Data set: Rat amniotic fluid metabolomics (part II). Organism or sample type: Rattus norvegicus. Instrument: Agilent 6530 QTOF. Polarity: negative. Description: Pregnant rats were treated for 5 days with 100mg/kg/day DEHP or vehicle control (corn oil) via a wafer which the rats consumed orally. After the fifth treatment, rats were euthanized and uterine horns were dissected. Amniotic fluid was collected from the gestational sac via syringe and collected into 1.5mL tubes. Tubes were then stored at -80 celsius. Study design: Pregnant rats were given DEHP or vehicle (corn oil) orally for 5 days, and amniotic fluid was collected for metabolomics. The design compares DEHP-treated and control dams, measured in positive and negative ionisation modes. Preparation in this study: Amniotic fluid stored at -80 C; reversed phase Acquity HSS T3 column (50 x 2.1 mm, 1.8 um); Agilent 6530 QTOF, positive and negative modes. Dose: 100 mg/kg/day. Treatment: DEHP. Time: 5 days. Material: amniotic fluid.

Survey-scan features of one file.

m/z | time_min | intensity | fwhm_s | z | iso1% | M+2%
216.935 | 18.00 | 1.1e3 | 3 | - | - | -
146.936 | 18.01 | 1.4e3 | 19 | - | - | -
230.955 | 18.02 | 1.3e3 | 39 | - | - | -
309.170 | 18.05 | 1.1e3 | 7 | - | - | -
217.866 | 18.06 | 1.1e3 | 22 | - | - | -
216.934 | 18.08 | 1.2e3 | 3 | - | - | -
207.933 | 18.11 | 1.3e3 | 25 | - | - | -
154.974 | 18.11 | 1.1e3 | 6 | - | - | -
329.850 | 18.11 | 1.1e3 | 19 | - | - | -
146.933 | 18.14 | 1.1e3 | 6 | - | - | -
233.863 | 18.16 | 1.3e3 | 10 | - | - | -
178.970 | 18.17 | 1.1e3 | 7 | - | - | -
263.167 | 18.17 | 9.3e2 | 3 | - | - | -
300.903 | 18.21 | 1.2e3 | 29 | - | - | -
136.862 | 18.21 | 9.5e2 | 55 | - | - | -
225.065 | 18.21 | 9.2e2 | 33 | - | - | -
294.885 | 18.21 | 9.2e2 | 46 | - | - | -
192.928 | 18.22 | 1.0e3 | 15 | - | - | -
446.906 | 18.22 | 8.8e2 | 27 | - | - | -
531.309 | 18.24 | 2.5e3 | 5 | 1 | 32 | 42
234.913 | 18.24 | 8.6e2 | 4 | - | - | -
178.964 | 18.25 | 1.1e3 | 5 | - | - | -
238.076 | 18.26 | 9.5e2 | 5 | - | - | -
146.935 | 18.26 | 1.3e3 | 8 | - | - | -
128.950 | 18.26 | 8.7e2 | 12 | - | - | -
983.001 | 18.26 | 8.4e2 | 8 | - | - | -
203.885 | 18.27 | 8.6e2 | 55 | - | - | -
230.955 | 18.28 | 9.8e2 | 24 | - | - | -
134.865 | 18.29 | 2.0e3 | 16 | - | - | -
224.064 | 18.29 | 1.2e3 | 7 | 2 | 31 | -
650.140 | 18.31 | 1.0e3 | 6 | - | - | -
682.153 | 18.31 | 1.0e3 | 7 | - | - | -
221.843 | 18.32 | 1.2e3 | 30 | - | - | -
682.147 | 18.32 | 1.1e3 | 4 | - | - | -
281.865 | 18.35 | 9.7e2 | 15 | - | - | -
207.931 | 18.37 | 1.0e3 | 7 | - | - | -
235.923 | 18.38 | 1.2e3 | 39 | - | - | -
631.240 | 18.39 | 1.6e3 | 5 | 1 | 47 | -
288.617 | 18.41 | 9.4e2 | 13 | - | - | -
224.062 | 18.41 | 1.5e3 | 8 | - | - | -
283.110 | 18.41 | 9.4e2 | 5 | - | - | -
134.891 | 18.43 | 1.7e3 | 16 | - | - | -
170.870 | 18.45 | 1.0e3 | 41 | - | - | -
241.145 | 18.46 | 1.2e3 | 4 | - | - | -
316.947 | 18.46 | 9.1e2 | 20 | - | - | -
201.889 | 18.46 | 1.3e3 | 122 | - | - | -
221.845 | 18.46 | 9.4e2 | 9 | - | - | -
239.905 | 18.46 | 8.6e2 | 19 | - | - | -
146.935 | 18.47 | 1.2e3 | 8 | - | - | -
225.066 | 18.47 | 9.7e2 | 27 | - | - | -
238.931 | 18.48 | 1.1e3 | 18 | - | - | -
104.954 | 18.52 | 1.4e3 | 50 | - | - | -
170.872 | 18.52 | 9.5e2 | 3 | - | - | -
267.849 | 18.53 | 1.1e3 | 29 | - | - | -
378.918 | 18.55 | 1.8e3 | 208 | - | - | -
203.885 | 18.55 | 9.7e2 | 12 | - | - | -
368.891 | 18.55 | 8.6e2 | 17 | - | - | -
270.207 | 18.56 | 1.2e3 | 5 | - | - | -
136.862 | 18.56 | 1.0e3 | 20 | - | - | -
154.988 | 18.56 | 1.0e3 | 5 | - | - | -
132.939 | 18.57 | 8.7e2 | 5 | - | - | -
235.922 | 18.58 | 1.1e3 | 7 | - | - | -
229.876 | 18.58 | 8.8e2 | 9 | - | - | -
221.843 | 18.59 | 1.3e3 | 15 | - | - | -
178.968 | 18.59 | 1.0e3 | 11 | - | - | -
134.865 | 18.62 | 2.0e3 | 18 | - | - | -
306.919 | 18.62 | 8.5e2 | 8 | - | - | -
238.077 | 18.63 | 9.7e2 | 20 | - | - | -
154.984 | 18.63 | 9.3e2 | 4 | - | - | -
128.953 | 18.63 | 9.0e2 | 14 | - | - | -
531.309 | 18.64 | 2.8e3 | 4 | 1 | 31 | 33
265.852 | 18.64 | 1.8e3 | 124 | - | - | -
68.997 | 18.64 | 1.3e3 | 20 | - | - | -
231.932 | 18.64 | 1.1e3 | 19 | - | - | -
136.896 | 18.64 | 8.7e2 | 3 | - | - | -
431.221 | 18.65 | 2.0e3 | 5 | 1 | 26 | 45
283.112 | 18.65 | 1.6e3 | 21 | - | - | -
395.243 | 18.66 | 2.1e3 | 5 | 1 | 29 | -
207.932 | 18.66 | 1.2e3 | 14 | - | - | -
113.081 | 18.67 | 8.4e2 | 145 | - | - | -
136.894 | 18.68 | 9.2e2 | 17 | - | - | -
180.973 | 18.69 | 3.9e3 | 769 | - | - | -
269.840 | 18.70 | 9.6e2 | 11 | - | - | -
581.242 | 18.71 | 9.0e2 | 6 | - | - | -
249.111 | 18.71 | 8.5e2 | 8 | - | - | -
440.887 | 18.71 | 1.2e3 | 105 | - | - | -
235.925 | 18.71 | 9.8e2 | 8 | - | - | -
316.947 | 18.73 | 9.3e2 | 95 | - | - | -
239.904 | 18.74 | 8.9e2 | 39 | - | - | -
267.848 | 18.75 | 1.1e3 | 16 | - | - | -
279.615 | 18.75 | 1.0e3 | 10 | - | - | -
294.881 | 18.75 | 8.8e2 | 5 | - | - | -
368.888 | 18.76 | 9.0e2 | 19 | - | - | -
132.940 | 18.76 | 1.1e3 | 7 | - | - | -
230.955 | 18.76 | 1.0e3 | 18 | - | - | -
239.907 | 18.77 | 8.9e2 | 4 | - | - | -
279.866 | 18.78 | 1.4e3 | 44 | - | - | -
238.930 | 18.78 | 1.0e3 | 15 | - | - | -
219.847 | 18.79 | 1.8e3 | 285 | - | - | -
146.935 | 18.80 | 1.3e3 | 21 | - | - | -
